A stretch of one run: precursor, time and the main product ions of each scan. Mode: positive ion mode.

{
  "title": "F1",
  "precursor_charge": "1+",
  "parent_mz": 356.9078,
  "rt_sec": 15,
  "mz": [90.977, 164.030, 106.951, 229.005, 220.934, 241.005, 335.030, 80.948, 169.986, 288.921, 120.003, 289.024, 96.922, 82.945, 112.896, 176.030, 177.061, 271.016],
  "rel_int": [100, 91, 85, 77, 70, 50, 41, 40, 34, 30, 28, 28, 26, 20, 20, 16, 16, 14]
}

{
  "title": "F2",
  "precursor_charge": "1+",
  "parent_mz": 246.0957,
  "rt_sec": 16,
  "mz": [104.107, 246.095, 126.053, 80.948, 143.032, 105.110, 204.056, 82.945, 118.086, 120.987, 112.896, 124.087, 207.973, 70.066, 156.063, 185.960, 203.053, 210.073],
  "rel_int": [100, 18, 13, 10, 10, 7, 5, 5, 3, 3, 3, 3, 2, 2, 2, 2, 2, 2]
}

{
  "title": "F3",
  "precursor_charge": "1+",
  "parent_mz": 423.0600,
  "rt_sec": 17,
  "mz": [365.106, 80.948, 203.053, 366.109, 185.042, 207.973, 267.046, 185.960, 96.922, 112.896, 303.009, 423.063, 204.056],
  "rel_int": [100, 94, 17, 15, 8, 4, 3, 3, 2, 1, 1, 1, 1]
}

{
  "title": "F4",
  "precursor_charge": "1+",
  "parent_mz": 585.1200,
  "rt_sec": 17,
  "mz": [527.159, 528.162, 365.106, 80.948, 207.973, 185.960, 347.096, 169.986, 112.896, 203.053, 429.092, 244.079, 185.042, 96.922, 114.893, 366.111, 243.918, 585.118],
  "rel_int": [100, 22, 16, 14, 13, 6, 6, 5, 4, 3, 2, 2, 2, 2, 2, 1, 1, 1]
}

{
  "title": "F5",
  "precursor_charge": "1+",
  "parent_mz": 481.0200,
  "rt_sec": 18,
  "mz": [365.106, 366.109, 140.068, 203.053, 185.042, 198.985, 301.016, 324.990, 80.948, 207.972, 265.931],
  "rel_int": [100, 15, 11, 10, 4, 4, 3, 3, 2, 2, 1]
}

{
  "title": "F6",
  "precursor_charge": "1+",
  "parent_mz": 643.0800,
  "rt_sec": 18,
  "mz": [527.159, 365.106, 528.161, 185.960, 207.972, 265.930, 343.028, 302.122, 137.046, 198.985, 80.948, 300.105, 140.069, 347.095, 203.053, 344.030, 104.107, 305.005],
  "rel_int": [100, 23, 18, 14, 13, 13, 11, 9, 7, 6, 6, 6, 5, 4, 3, 3, 3, 3]
}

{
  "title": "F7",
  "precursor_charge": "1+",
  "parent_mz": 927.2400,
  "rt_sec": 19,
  "mz": [527.158, 365.106, 528.161, 585.116, 80.948, 429.087, 203.053, 207.971, 347.094, 366.108, 586.120, 664.757, 185.042, 575.625, 881.140, 568.890, 443.784, 148.167],
  "rel_int": [100, 45, 21, 16, 13, 10, 7, 6, 3, 3, 2, 2, 2, 2, 2, 1, 1, 1]
}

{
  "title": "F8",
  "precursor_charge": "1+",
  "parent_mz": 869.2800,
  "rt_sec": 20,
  "mz": [527.159, 365.106, 528.162, 203.053, 366.108, 185.042, 347.096, 152.057, 837.349, 393.459, 470.500, 287.087, 286.920, 863.780, 97.029],
  "rel_int": [100, 55, 20, 14, 6, 6, 6, 4, 1, 1, 1, 1, 1, 1, 1]
}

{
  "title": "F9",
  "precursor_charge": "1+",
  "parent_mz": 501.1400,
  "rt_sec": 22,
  "mz": [159.028, 365.106, 366.111, 203.053, 185.042, 160.032, 182.081, 136.076, 256.047, 137.046, 401.275],
  "rel_int": [100, 77, 14, 7, 4, 2, 2, 1, 1, 1, 1]
}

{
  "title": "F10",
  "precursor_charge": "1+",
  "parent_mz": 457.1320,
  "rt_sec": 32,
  "mz": [457.131, 140.068, 120.081, 166.086, 229.069, 219.017, 84.884, 143.011, 188.815],
  "rel_int": [100, 21, 8, 7, 2, 2, 2, 2, 2]
}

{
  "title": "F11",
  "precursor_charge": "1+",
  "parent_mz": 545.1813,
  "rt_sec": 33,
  "mz": [545.185, 229.071, 205.047, 140.068, 301.090, 120.081, 162.118, 302.755, 60.055],
  "rel_int": [100, 30, 29, 9, 9, 5, 5, 5, 4]
}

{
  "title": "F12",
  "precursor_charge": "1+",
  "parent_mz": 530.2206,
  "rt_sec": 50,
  "mz": [140.068, 167.071, 137.060, 74.097, 141.071, 88.073],
  "rel_int": [100, 12, 11, 4, 3, 2]
}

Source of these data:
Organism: Homo sapiens
Instrument: Q Exactive
Sample: extract: ethanol-water (9:1); time: day 2; method: C18 reverse phase, positive ESI, Q Exactive; material: oral cavity swab
